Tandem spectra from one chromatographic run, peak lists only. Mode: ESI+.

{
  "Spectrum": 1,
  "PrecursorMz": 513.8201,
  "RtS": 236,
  "productMz": [80.0574, 89.0628, 102.0705, 124.0848, 133.0897, 134.0944, 144.0814, 146.0984, 149.0647, 155.1045, 166.0930, 177.1181, 178.1234, 188.1099, 196.0906, 207.0617, 218.1048, 221.1459, 251.0864, 262.1353, 337.1173, 491.7759],
  "rel": [0.064, 0.796, 0.118, 0.079, 1.000, 0.078, 0.355, 0.057, 0.065, 0.086, 0.130, 0.600, 0.063, 0.073, 0.057, 0.089, 0.070, 0.154, 0.080, 0.071, 0.057, 0.064]
}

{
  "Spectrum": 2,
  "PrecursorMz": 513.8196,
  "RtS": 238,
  "productMz": [73.0306, 80.0572, 87.0470, 89.0626, 102.0698, 105.0361, 117.0947, 120.0847, 124.0845, 131.0737, 133.0907, 134.0927, 144.0802, 146.1001, 149.0650, 177.1177, 337.1132],
  "rel": [0.165, 0.130, 0.125, 0.782, 0.203, 0.059, 0.063, 0.076, 0.271, 0.094, 1.000, 0.077, 0.108, 0.094, 0.058, 0.199, 0.066]
}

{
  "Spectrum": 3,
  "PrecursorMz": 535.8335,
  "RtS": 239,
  "productMz": [73.0312, 87.0470, 89.0623, 102.0719, 103.0404, 124.0844, 131.0750, 133.0895, 134.0954, 144.0814, 146.0984, 166.0954, 177.1166, 178.1217, 188.1065, 207.0608, 221.1441, 277.1046, 331.1786, 337.1150, 435.2307, 513.2968],
  "rel": [0.044, 0.110, 0.553, 0.080, 0.044, 0.075, 0.049, 1.000, 0.077, 0.241, 0.047, 0.163, 0.461, 0.055, 0.060, 0.045, 0.099, 0.048, 0.050, 0.124, 0.054, 0.093]
}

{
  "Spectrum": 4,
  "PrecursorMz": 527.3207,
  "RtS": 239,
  "productMz": [80.0554, 87.0465, 89.0624, 102.0701, 111.0764, 120.0844, 124.0853, 131.0756, 133.0900, 134.0951, 144.0814, 155.1030, 166.0935, 177.1184, 213.1514, 221.1470, 283.1871, 285.0705, 337.1170, 365.1451, 389.1010, 391.0997],
  "rel": [0.052, 0.105, 0.658, 0.165, 0.041, 0.054, 0.199, 0.075, 1.000, 0.083, 0.090, 0.107, 0.048, 0.357, 0.115, 0.055, 0.053, 0.051, 0.075, 0.170, 0.046, 0.057]
}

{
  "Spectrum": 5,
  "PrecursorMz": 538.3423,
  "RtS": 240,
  "productMz": [73.0308, 80.0571, 87.0465, 89.0623, 90.0655, 102.0705, 115.0783, 124.0848, 133.0899, 134.0947, 144.0824, 146.1006, 155.1054, 177.1183, 178.1221, 215.0283, 221.1458, 337.1177, 535.3024, 535.8051],
  "rel": [0.139, 0.152, 0.145, 1.000, 0.118, 0.258, 0.045, 0.154, 0.933, 0.086, 0.049, 0.147, 0.114, 0.340, 0.040, 0.042, 0.051, 0.108, 0.136, 0.057]
}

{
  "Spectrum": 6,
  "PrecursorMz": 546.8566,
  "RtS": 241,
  "productMz": [73.0326, 80.0564, 87.0472, 89.0626, 102.0716, 124.0845, 129.1064, 131.0752, 133.0902, 134.0927, 144.0825, 146.0976, 155.1058, 166.0989, 175.1035, 177.1173, 221.1441, 233.0877, 337.1154, 338.1178, 545.3047],
  "rel": [0.053, 0.041, 0.088, 0.521, 0.220, 0.112, 0.050, 0.066, 1.000, 0.050, 0.142, 0.051, 0.149, 0.049, 0.050, 0.388, 0.081, 0.052, 0.592, 0.096, 0.233]
}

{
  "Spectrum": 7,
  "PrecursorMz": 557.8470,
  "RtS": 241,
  "productMz": [80.0569, 87.0479, 89.0617, 102.0717, 124.0835, 131.0737, 133.0897, 134.0938, 144.0820, 146.1010, 155.1049, 166.0949, 175.1013, 177.1178, 178.1205, 188.1102, 221.1426, 222.1453, 239.1556, 265.1721, 283.1845, 309.2005],
  "rel": [0.088, 0.068, 0.822, 0.092, 0.144, 0.068, 1.000, 0.099, 0.501, 0.093, 0.143, 0.243, 0.055, 0.758, 0.099, 0.179, 0.192, 0.051, 0.070, 0.063, 0.070, 0.055]
}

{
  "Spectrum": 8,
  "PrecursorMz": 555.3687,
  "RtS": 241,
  "productMz": [86.0983, 87.0465, 89.0619, 102.0700, 110.0766, 124.0857, 129.1070, 131.0739, 133.0894, 134.0926, 144.0813, 146.0988, 147.0706, 149.0643, 155.1052, 166.0968, 177.1164, 188.1098, 221.1442, 337.1154, 552.2916, 553.3090],
  "rel": [0.056, 0.054, 0.487, 0.096, 0.051, 0.118, 0.050, 0.066, 1.000, 0.075, 0.281, 0.050, 0.056, 0.061, 0.053, 0.162, 0.469, 0.059, 0.125, 0.141, 0.061, 0.050]
}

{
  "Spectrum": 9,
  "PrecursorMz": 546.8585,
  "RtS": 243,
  "productMz": [86.0987, 87.0465, 89.0622, 102.0707, 103.0427, 124.0835, 129.1060, 133.0895, 134.0941, 144.0811, 177.1155, 233.0849, 333.1413, 337.1159, 338.1190, 545.3019],
  "rel": [0.050, 0.061, 0.250, 0.058, 0.104, 0.049, 0.075, 0.255, 0.057, 0.063, 0.064, 0.141, 0.059, 1.000, 0.212, 0.118]
}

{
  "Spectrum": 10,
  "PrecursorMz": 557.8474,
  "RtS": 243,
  "productMz": [73.0306, 80.0554, 87.0463, 89.0627, 102.0710, 103.0422, 111.0763, 124.0845, 133.0900, 144.0840, 146.0981, 155.1049, 177.1167, 221.1476, 337.1157],
  "rel": [0.081, 0.107, 0.102, 0.718, 0.200, 0.071, 0.051, 0.233, 1.000, 0.069, 0.079, 0.087, 0.354, 0.078, 0.093]
}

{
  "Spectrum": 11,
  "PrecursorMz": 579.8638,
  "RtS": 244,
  "productMz": [73.0308, 80.0567, 87.0472, 89.0628, 90.0667, 102.0710, 103.0420, 124.0845, 129.1057, 131.0732, 133.0896, 134.0941, 144.0824, 146.0976, 155.1042, 166.0956, 177.1179, 210.1220, 221.1420, 265.1721, 337.1153, 365.1466],
  "rel": [0.044, 0.091, 0.066, 0.438, 0.056, 0.286, 0.044, 0.193, 0.078, 0.064, 1.000, 0.057, 0.166, 0.134, 0.081, 0.179, 0.402, 0.053, 0.048, 0.051, 0.151, 0.071]
}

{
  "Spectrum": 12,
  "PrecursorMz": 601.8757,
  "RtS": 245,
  "productMz": [87.0468, 89.0620, 90.0666, 102.0692, 120.0870, 124.0851, 131.0745, 133.0904, 134.0937, 144.0816, 146.0980, 166.0963, 175.1006, 177.1184, 178.1230, 188.1089, 210.1238, 221.1466, 283.1832, 435.2357],
  "rel": [0.090, 0.592, 0.045, 0.059, 0.042, 0.082, 0.056, 1.000, 0.045, 0.296, 0.063, 0.246, 0.045, 0.451, 0.051, 0.096, 0.054, 0.138, 0.047, 0.043]
}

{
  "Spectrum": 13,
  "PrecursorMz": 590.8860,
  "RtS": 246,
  "productMz": [80.0573, 87.0466, 89.0625, 102.0708, 124.0843, 131.0751, 133.0902, 144.0807, 146.0995, 155.1042, 177.1184, 221.1471, 337.1141, 589.3342],
  "rel": [0.062, 0.051, 0.550, 0.138, 0.091, 0.052, 1.000, 0.112, 0.069, 0.063, 0.346, 0.087, 0.050, 0.201]
}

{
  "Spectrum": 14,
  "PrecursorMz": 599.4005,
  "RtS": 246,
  "productMz": [86.1010, 87.0489, 89.0627, 102.0704, 103.0432, 120.0839, 124.0855, 129.1084, 131.0744, 133.0908, 134.0943, 144.0810, 146.0981, 155.1061, 166.0963, 177.1184, 188.1105, 221.1465, 265.1750, 337.1144, 407.0671, 596.3190],
  "rel": [0.068, 0.089, 0.622, 0.073, 0.069, 0.069, 0.107, 0.075, 0.094, 1.000, 0.061, 0.242, 0.070, 0.070, 0.247, 0.522, 0.138, 0.151, 0.065, 0.089, 0.064, 0.046]
}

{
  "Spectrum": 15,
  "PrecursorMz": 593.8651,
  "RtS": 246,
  "productMz": [72.0846, 80.0596, 89.0629, 102.0712, 110.0759, 124.0864, 129.1071, 131.0757, 133.0905, 134.0929, 144.0820, 149.0639, 155.1061, 175.1019, 177.1175, 178.1215, 215.0306, 221.1465, 235.1282, 277.1539, 282.0918, 337.1152],
  "rel": [0.059, 0.070, 0.683, 0.147, 0.054, 0.098, 0.106, 0.073, 1.000, 0.069, 0.173, 0.101, 0.152, 0.061, 0.575, 0.052, 0.056, 0.175, 0.062, 0.059, 0.051, 0.191]
}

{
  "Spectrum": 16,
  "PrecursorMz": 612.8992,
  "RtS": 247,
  "productMz": [80.0584, 87.0477, 89.0623, 102.0710, 124.0850, 129.1039, 133.0903, 134.0925, 144.0828, 146.0984, 155.1057, 166.0969, 168.1115, 177.1178, 188.1099, 221.1477, 337.1127, 611.3451],
  "rel": [0.052, 0.042, 0.489, 0.086, 0.138, 0.050, 1.000, 0.076, 0.176, 0.099, 0.125, 0.101, 0.061, 0.481, 0.042, 0.131, 0.042, 0.319]
}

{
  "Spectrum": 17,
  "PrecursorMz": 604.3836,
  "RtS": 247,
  "productMz": [73.0317, 80.0585, 87.0478, 89.0630, 102.0710, 111.0761, 120.0833, 124.0852, 129.1069, 131.0753, 133.0907, 134.0958, 144.0808, 146.0994, 155.1056, 177.1194, 178.1242, 221.1456, 337.1150, 365.1437, 601.3534, 601.8480],
  "rel": [0.117, 0.107, 0.080, 0.766, 0.240, 0.062, 0.051, 0.128, 0.073, 0.075, 1.000, 0.081, 0.057, 0.149, 0.098, 0.320, 0.044, 0.065, 0.082, 0.128, 0.059, 0.050]
}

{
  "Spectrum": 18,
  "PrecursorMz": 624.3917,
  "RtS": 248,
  "productMz": [478.0042, 540.0224, 622.0483],
  "rel": [0.041, 0.101, 1.000]
}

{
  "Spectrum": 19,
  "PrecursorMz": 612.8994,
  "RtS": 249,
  "productMz": [89.0631, 124.0858, 129.1068, 133.0901, 177.1205, 299.1201, 300.1243, 337.1150, 611.3471],
  "rel": [0.092, 0.044, 0.054, 0.206, 0.062, 1.000, 0.143, 0.294, 0.041]
}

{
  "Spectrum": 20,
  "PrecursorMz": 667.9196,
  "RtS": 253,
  "productMz": [73.0318, 87.0478, 89.0626, 102.0719, 103.0416, 117.0961, 120.0870, 124.0869, 129.1057, 131.0747, 133.0907, 134.0934, 136.0809, 144.0828, 146.0994, 155.1052, 166.0955, 177.1179, 199.1346, 221.1438, 337.1128, 622.0498],
  "rel": [0.070, 0.116, 0.534, 0.115, 0.072, 0.049, 0.067, 0.175, 0.095, 0.089, 1.000, 0.056, 0.068, 0.180, 0.105, 0.137, 0.146, 0.377, 0.097, 0.061, 0.086, 0.114]
}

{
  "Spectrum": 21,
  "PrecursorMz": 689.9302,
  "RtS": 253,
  "productMz": [86.0985, 89.0622, 102.0723, 110.0756, 120.0837, 124.0851, 129.1074, 131.0744, 133.0894, 134.0931, 144.0816, 155.1051, 166.0948, 177.1175, 178.1192, 188.1067, 210.1245, 221.1471, 283.1817, 337.1140],
  "rel": [0.106, 0.574, 0.064, 0.041, 0.062, 0.111, 0.110, 0.054, 1.000, 0.062, 0.285, 0.095, 0.173, 0.520, 0.040, 0.133, 0.080, 0.106, 0.043, 0.041]
}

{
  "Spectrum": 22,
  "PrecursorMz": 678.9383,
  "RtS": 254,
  "productMz": [89.0623, 133.0894, 177.1185, 337.1147, 338.1180, 365.1466, 366.1514, 677.3866],
  "rel": [0.117, 0.146, 0.043, 0.491, 0.077, 1.000, 0.201, 0.082]
}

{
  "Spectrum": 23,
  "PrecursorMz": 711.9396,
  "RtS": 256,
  "productMz": [89.0621, 102.0634, 110.0731, 117.0945, 120.0835, 124.0843, 129.1054, 133.0885, 134.0930, 136.0811, 144.0827, 155.1041, 166.0934, 175.1025, 177.1169, 188.1091, 210.1206, 221.1450, 283.1823, 365.1448, 399.0828, 417.0979],
  "rel": [0.530, 0.076, 0.072, 0.084, 0.119, 0.134, 0.097, 1.000, 0.090, 0.109, 0.261, 0.161, 0.195, 0.067, 0.604, 0.114, 0.084, 0.119, 0.073, 0.089, 0.070, 0.061]
}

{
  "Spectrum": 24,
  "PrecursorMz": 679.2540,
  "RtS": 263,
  "productMz": [337.1069, 338.1109, 365.1383, 366.1415],
  "rel": [0.516, 0.106, 1.000, 0.223]
}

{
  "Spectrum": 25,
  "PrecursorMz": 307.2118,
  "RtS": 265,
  "productMz": [121.0145, 137.0085, 138.0087, 139.0039, 139.0226, 150.9842, 153.0035, 154.0040, 155.0193, 156.0179, 156.9984, 171.0147, 172.0145, 197.0145, 223.1188, 239.1131],
  "rel": [0.260, 0.440, 0.054, 0.066, 0.047, 0.054, 0.428, 0.047, 0.409, 0.050, 0.071, 1.000, 0.158, 0.042, 0.073, 0.046]
}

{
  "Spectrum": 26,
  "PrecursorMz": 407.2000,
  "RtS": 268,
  "productMz": [105.0344, 141.0537, 149.0582, 155.0643, 163.0699, 171.0623, 215.0886, 227.0867, 351.1361, 407.1998],
  "rel": [0.117, 0.048, 0.205, 0.118, 0.048, 0.116, 0.129, 0.117, 0.104, 1.000]
}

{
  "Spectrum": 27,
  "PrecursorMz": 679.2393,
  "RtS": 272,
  "productMz": [133.0835, 177.1091, 337.0991, 338.1031, 365.1297, 366.1339],
  "rel": [0.088, 0.047, 0.520, 0.096, 1.000, 0.238]
}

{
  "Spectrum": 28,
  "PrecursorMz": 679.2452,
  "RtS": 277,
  "productMz": [337.1026, 338.1033, 365.1324, 366.1354],
  "rel": [0.504, 0.109, 1.000, 0.209]
}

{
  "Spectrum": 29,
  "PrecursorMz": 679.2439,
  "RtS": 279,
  "productMz": [337.1028, 338.1062, 365.1332, 366.1360],
  "rel": [0.436, 0.098, 1.000, 0.218]
}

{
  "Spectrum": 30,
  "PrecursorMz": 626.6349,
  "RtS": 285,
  "productMz": [87.0442, 89.0601, 102.0670, 124.0814, 133.0866, 144.0788, 146.0946, 166.0905, 177.1124, 337.1112, 477.9962, 478.9953, 540.0031, 541.0089, 559.0198, 622.0330, 623.0317, 624.0356, 625.0392],
  "rel": [0.045, 0.278, 0.110, 0.090, 0.340, 0.076, 0.090, 0.046, 0.202, 0.064, 0.044, 0.050, 0.049, 0.115, 0.055, 0.056, 1.000, 0.760, 0.071]
}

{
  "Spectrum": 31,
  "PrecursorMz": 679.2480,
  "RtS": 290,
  "productMz": [89.0600, 124.0814, 133.0866, 177.1123, 337.1046, 338.1073, 365.1354, 366.1397],
  "rel": [0.102, 0.046, 0.121, 0.056, 0.521, 0.101, 1.000, 0.203]
}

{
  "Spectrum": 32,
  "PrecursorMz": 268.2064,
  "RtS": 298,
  "productMz": [69.0448, 197.0092, 215.0235, 251.2126, 266.1881, 268.2043],
  "rel": [0.531, 0.217, 0.431, 0.196, 0.199, 1.000]
}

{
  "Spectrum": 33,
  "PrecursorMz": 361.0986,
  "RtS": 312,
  "productMz": [149.0224, 150.0262, 177.0537, 193.9931, 202.9980, 220.9516, 222.0237, 222.9665, 238.9619, 256.9726, 279.0293],
  "rel": [1.000, 0.079, 0.165, 0.157, 0.310, 0.050, 0.051, 0.049, 0.201, 0.047, 0.152]
}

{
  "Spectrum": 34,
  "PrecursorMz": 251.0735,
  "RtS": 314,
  "productMz": [116.0119, 121.0283, 130.0102, 139.0141, 149.0224, 150.0251, 158.0003, 165.9984, 166.9776, 178.9783, 184.9883, 195.0117, 196.9888, 202.9979, 204.0163, 238.9620],
  "rel": [0.057, 0.145, 0.112, 0.148, 1.000, 0.087, 0.041, 0.043, 0.073, 0.052, 0.050, 0.119, 0.040, 0.058, 0.084, 0.065]
}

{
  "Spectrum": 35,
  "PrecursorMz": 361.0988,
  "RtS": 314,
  "productMz": [105.0327, 149.0224, 150.0253, 163.0745, 177.0531, 193.9931, 202.9975, 217.0123, 220.9537, 222.0245, 222.9671, 223.0043, 238.9621, 256.9715, 279.0297],
  "rel": [0.111, 1.000, 0.074, 0.136, 0.159, 0.141, 0.261, 0.044, 0.046, 0.051, 0.058, 0.044, 0.243, 0.058, 0.157]
}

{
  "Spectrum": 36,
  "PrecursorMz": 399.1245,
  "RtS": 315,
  "productMz": [105.0330, 106.0362, 149.0230, 149.0592, 160.9914, 179.0018, 197.0109, 215.0211, 216.0243, 225.0432, 233.0313, 243.0527, 249.0430, 260.0496, 267.0523, 269.0331, 285.0632, 286.0643, 287.0421, 288.0823, 297.0889, 339.0708],
  "rel": [1.000, 0.065, 0.109, 0.208, 0.073, 0.161, 0.328, 0.465, 0.054, 0.064, 0.060, 0.096, 0.071, 0.151, 0.287, 0.128, 0.568, 0.065, 0.084, 0.231, 0.113, 0.055]
}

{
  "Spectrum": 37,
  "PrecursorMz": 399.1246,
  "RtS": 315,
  "productMz": [105.0327, 106.0350, 149.0215, 149.0590, 160.9893, 179.0010, 197.0110, 215.0204, 225.0395, 233.0346, 243.0527, 249.0444, 260.0511, 267.0519, 268.0577, 269.0306, 285.0626, 286.0673, 287.0386, 288.0808, 297.0865, 339.0747],
  "rel": [1.000, 0.120, 0.084, 0.149, 0.081, 0.207, 0.285, 0.474, 0.057, 0.056, 0.147, 0.074, 0.200, 0.445, 0.059, 0.144, 0.580, 0.072, 0.054, 0.285, 0.113, 0.057]
}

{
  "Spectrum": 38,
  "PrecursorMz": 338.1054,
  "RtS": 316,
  "productMz": [105.0333, 121.0031, 121.0285, 130.0114, 139.0148, 149.0226, 149.0582, 150.0246, 177.0556, 178.0054, 181.0127, 186.0063, 195.0113, 204.0168, 223.0443, 225.0405, 243.0503, 251.0697, 269.0296, 338.1038],
  "rel": [0.101, 0.119, 0.123, 0.127, 0.197, 1.000, 0.100, 0.134, 0.149, 0.079, 0.099, 0.191, 0.979, 0.658, 0.092, 0.183, 0.166, 0.141, 0.192, 0.475]
}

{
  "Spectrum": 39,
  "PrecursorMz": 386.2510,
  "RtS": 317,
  "productMz": [87.0432, 121.0636, 122.0662, 163.0742, 177.1265, 178.1306, 207.1005, 208.1021, 219.1355, 263.1621],
  "rel": [0.112, 0.418, 0.045, 0.429, 1.000, 0.120, 0.517, 0.056, 0.094, 0.121]
}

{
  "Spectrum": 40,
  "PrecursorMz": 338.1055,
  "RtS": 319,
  "productMz": [105.0338, 149.0217, 195.0115, 202.9972, 204.0157, 215.0187, 223.0429, 243.0558, 251.0701, 269.0299, 338.1044],
  "rel": [0.329, 1.000, 0.844, 0.130, 0.811, 0.116, 0.175, 0.128, 0.130, 0.253, 0.824]
}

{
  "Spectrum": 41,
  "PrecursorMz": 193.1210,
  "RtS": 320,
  "productMz": [91.0545, 102.0142, 105.0673, 107.0481, 109.0633, 116.0119, 121.0027, 121.0647, 125.0167, 130.0098, 132.0059, 135.0438, 137.0604, 139.0146, 149.0224, 149.0942, 150.0248, 163.0079, 181.0139, 189.0194, 193.1222],
  "rel": [0.079, 0.085, 0.051, 0.121, 0.167, 0.321, 0.184, 0.095, 0.117, 0.671, 0.055, 0.201, 0.174, 1.000, 0.427, 0.051, 0.060, 0.048, 0.096, 0.079, 0.175]
}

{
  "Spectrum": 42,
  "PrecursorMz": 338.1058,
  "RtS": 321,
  "productMz": [105.0328, 121.0044, 139.0148, 149.0238, 186.0067, 195.0114, 204.0157, 223.0393, 225.0446, 243.0550, 269.0300, 338.1064],
  "rel": [0.222, 0.096, 0.245, 0.478, 0.243, 1.000, 0.558, 0.136, 0.097, 0.171, 0.186, 0.402]
}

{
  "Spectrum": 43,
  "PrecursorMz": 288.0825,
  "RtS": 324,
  "productMz": [88.0737, 105.0326, 118.0846, 121.0026, 130.0071, 139.0138, 149.0221, 179.0018, 186.0086, 195.0107, 197.0132, 204.0184, 215.0215, 223.0426, 225.0433, 242.2460, 243.2447, 267.0530, 269.0304, 272.2571],
  "rel": [0.119, 0.291, 0.081, 0.045, 0.098, 0.174, 0.175, 0.042, 0.048, 0.382, 0.252, 0.291, 0.253, 0.049, 0.047, 1.000, 0.065, 0.047, 0.066, 0.041]
}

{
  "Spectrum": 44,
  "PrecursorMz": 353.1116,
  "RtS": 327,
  "productMz": [121.0044, 130.0106, 139.0148, 149.0222, 150.0257, 177.0009, 186.0074, 195.0119, 196.0138, 204.0164, 207.0288, 209.0278, 223.0412, 225.0436, 243.0527, 256.9297, 269.0297, 287.0461, 351.2124],
  "rel": [0.040, 0.056, 0.158, 0.259, 0.042, 0.048, 0.142, 1.000, 0.042, 0.696, 0.051, 0.102, 0.162, 0.088, 0.073, 0.040, 0.049, 0.041, 0.051]
}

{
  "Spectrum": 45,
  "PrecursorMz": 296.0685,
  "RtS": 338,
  "productMz": [69.0453, 93.0705, 105.0344, 149.0239, 150.9846, 197.0062, 198.0143, 212.9792, 215.0235, 227.0318, 238.9953, 243.0517, 249.0773, 249.2348, 272.0893, 279.2416],
  "rel": [0.625, 0.185, 0.682, 1.000, 0.234, 0.328, 0.206, 0.183, 0.323, 0.180, 0.180, 0.194, 0.279, 0.192, 0.403, 0.262]
}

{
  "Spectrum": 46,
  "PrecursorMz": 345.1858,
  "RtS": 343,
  "productMz": [95.0485, 105.0332, 106.0365, 129.0173, 143.1417, 149.0189, 149.0615, 155.1397, 163.0739, 164.0764, 243.0532, 255.1556, 269.0290, 285.1655, 315.1755, 345.1866],
  "rel": [0.044, 1.000, 0.075, 0.046, 0.071, 0.040, 0.041, 0.045, 0.887, 0.164, 0.060, 0.139, 0.062, 0.073, 0.113, 0.444]
}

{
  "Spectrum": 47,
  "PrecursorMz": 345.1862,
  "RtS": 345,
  "productMz": [105.0325, 106.0358, 163.0741, 164.0778, 243.0535, 255.1549, 345.1874],
  "rel": [1.000, 0.080, 0.792, 0.078, 0.056, 0.047, 0.127]
}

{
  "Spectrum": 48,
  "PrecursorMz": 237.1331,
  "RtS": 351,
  "productMz": [105.0337, 118.9969, 135.0285, 137.0069, 151.0231, 152.0233, 153.0025, 153.0388, 155.0172, 169.0338, 170.0352, 171.0130],
  "rel": [0.078, 0.052, 0.188, 0.170, 0.405, 0.069, 0.101, 0.077, 0.151, 1.000, 0.125, 0.220]
}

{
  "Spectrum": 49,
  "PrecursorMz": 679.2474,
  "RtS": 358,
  "productMz": [337.1023, 338.1065, 365.1334, 366.1358],
  "rel": [0.521, 0.123, 1.000, 0.229]
}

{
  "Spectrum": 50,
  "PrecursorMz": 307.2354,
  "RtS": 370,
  "productMz": [105.0343, 149.0223, 150.9828, 151.9784, 168.9945, 179.0004, 197.0128, 207.0338, 212.9818, 225.0358, 264.1584, 307.2366],
  "rel": [0.165, 0.042, 0.070, 0.036, 0.043, 0.058, 0.055, 0.048, 0.053, 0.042, 0.065, 1.000]
}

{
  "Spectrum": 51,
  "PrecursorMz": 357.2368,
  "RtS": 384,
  "productMz": [105.0325, 163.0737, 171.0127, 271.1262, 339.2264, 340.2278, 341.2082, 342.2083, 357.2370],
  "rel": [0.113, 0.101, 0.086, 0.155, 1.000, 0.278, 0.196, 0.049, 0.183]
}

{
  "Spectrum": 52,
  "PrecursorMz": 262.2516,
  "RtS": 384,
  "productMz": [105.0329, 107.0718, 120.0793, 260.1985, 260.2364, 262.2517],
  "rel": [0.057, 0.046, 0.115, 0.036, 0.039, 1.000]
}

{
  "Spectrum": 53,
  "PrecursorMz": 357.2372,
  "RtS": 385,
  "productMz": [105.0329, 137.0079, 163.0752, 171.0130, 271.1284, 339.2266, 340.2286, 341.2077, 357.2367],
  "rel": [0.041, 0.040, 0.042, 0.072, 0.222, 1.000, 0.255, 0.188, 0.160]
}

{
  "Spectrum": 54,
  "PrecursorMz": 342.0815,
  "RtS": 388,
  "productMz": [105.0330, 106.0368, 149.0583, 163.0747, 164.0785],
  "rel": [1.000, 0.057, 0.103, 0.698, 0.093]
}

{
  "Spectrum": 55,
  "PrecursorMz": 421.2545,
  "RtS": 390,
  "productMz": [127.1108, 149.0184, 180.9887, 295.1507, 296.1510, 421.2542],
  "rel": [0.052, 0.047, 0.043, 1.000, 0.124, 0.807]
}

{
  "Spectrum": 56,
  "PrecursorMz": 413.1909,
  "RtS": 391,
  "productMz": [105.0341, 115.0761, 127.1118, 149.0181, 149.0593, 150.0612, 150.9853, 212.9827, 215.0182, 230.9940, 239.0003, 283.0247, 287.0517, 287.0867, 288.0907, 371.1682, 413.1910],
  "rel": [0.117, 0.061, 0.095, 0.086, 0.316, 0.059, 0.045, 0.087, 0.054, 0.054, 0.074, 0.086, 0.072, 0.781, 0.082, 0.042, 1.000]
}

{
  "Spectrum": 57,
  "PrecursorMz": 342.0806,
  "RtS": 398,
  "productMz": [105.0332, 106.0375, 149.0580, 150.9818, 163.0745, 164.0775, 283.0229],
  "rel": [1.000, 0.080, 0.127, 0.042, 0.777, 0.086, 0.045]
}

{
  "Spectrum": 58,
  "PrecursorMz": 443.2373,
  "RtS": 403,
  "productMz": [69.0706, 105.0328, 123.1173, 149.0594, 163.0730, 167.1041, 169.1166, 185.1519, 186.1520, 189.0150, 253.0159, 285.0583, 297.1661, 315.1177, 317.1341, 318.1370, 327.1829, 357.1949, 387.1989, 417.2090, 441.2252, 443.2391],
  "rel": [0.049, 0.123, 0.037, 0.060, 0.062, 0.203, 0.042, 0.170, 0.053, 0.096, 0.037, 0.050, 0.095, 0.403, 0.235, 0.080, 0.037, 0.045, 0.048, 0.081, 0.055, 1.000]
}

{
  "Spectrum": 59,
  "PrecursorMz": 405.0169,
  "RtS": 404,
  "productMz": [105.0332, 106.0339, 109.1011, 127.1105, 149.0235, 149.0587, 150.0616, 212.9878, 239.0012, 283.0245, 327.1602, 343.1547, 359.3069, 403.2456, 405.0123],
  "rel": [0.503, 0.054, 0.101, 0.093, 0.117, 1.000, 0.106, 0.063, 0.060, 0.116, 0.059, 0.091, 0.090, 0.061, 0.054]
}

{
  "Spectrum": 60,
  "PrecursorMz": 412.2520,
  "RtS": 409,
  "productMz": [69.0709, 99.0800, 103.0349, 105.0337, 123.1154, 125.1303, 149.0608, 155.1421, 173.1521, 185.1533, 186.1557, 197.0098, 212.9824, 215.1614, 238.9948, 283.0211, 327.1742],
  "rel": [0.090, 0.048, 0.079, 0.195, 0.102, 0.059, 0.322, 0.506, 0.058, 1.000, 0.101, 0.057, 0.056, 0.056, 0.059, 0.057, 0.106]
}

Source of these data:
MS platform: maXis
Method: C18 RP-UPLC maXis Impact positive mode
Run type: blank
